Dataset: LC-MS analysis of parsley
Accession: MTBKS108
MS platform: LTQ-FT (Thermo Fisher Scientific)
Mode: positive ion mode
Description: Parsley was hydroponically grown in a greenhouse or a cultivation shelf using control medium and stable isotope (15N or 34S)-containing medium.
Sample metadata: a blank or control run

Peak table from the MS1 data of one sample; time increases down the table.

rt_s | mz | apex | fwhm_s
1791 | 581.6040 | 9.3e3 | 11
1791 | 519.2124 | 6.6e3 | 1875
1794 | 526.2124 | 8.7e3 | 22
1794 | 650.0236 | 7.8e3 | 11
1794 | 613.9119 | 6.1e3 | 7
1800 | 249.2058 | 8.0e3 | 42
1802 | 562.0732 | 5.5e3 | 2905
1802 | 480.4474 | 4.8e3 | 15
1805 | 1381.2432 | 5.4e3 | 27
1807 | 480.4553 | 6.7e3 | 40
1807 | 294.2636 | 4.2e3 | 33
1811 | 736.6599 | 5.2e3 | 20
1813 | 526.1944 | 6.6e3 | 20
1813 | 516.9738 | 6.0e3 | 2880
1813 | 613.8903 | 5.8e3 | 16
1813 | 480.4403 | 4.9e3 | 22
1813 | 552.5030 | 4.2e3 | 18
1816 | 266.2324 | 8.7e3 | 62
1816 | 249.2058 | 7.2e3 | 29
1825 | 736.6715 | 6.0e3 | 42
1825 | 690.6316 | 5.3e3 | 27
1827 | 581.5935 | 9.9e3 | 36
1827 | 526.2024 | 7.9e3 | 49
1827 | 736.6829 | 6.0e3 | 40
1827 | 480.4464 | 6.0e3 | 22
1827 | 552.5118 | 5.0e3 | 29
1829 | 613.9090 | 6.6e3 | 45
1831 | 581.5838 | 8.3e3 | 27
1831 | 613.8989 | 5.7e3 | 22
1831 | 1104.9881 | 5.1e3 | 47
1833 | 650.0241 | 8.7e3 | 29
1833 | 526.2173 | 8.2e3 | 16
1833 | 613.9166 | 5.6e3 | 18
1833 | 736.6940 | 5.5e3 | 18
1838 | 287.2212 | 6.1e3 | 16
1842 | 526.1852 | 6.4e3 | 18
1842 | 613.8793 | 5.0e3 | 11
1854 | 581.5987 | 8.7e3 | 16
1854 | 552.5197 | 5.3e3 | 20
1858 | 249.2058 | 7.3e3 | 29
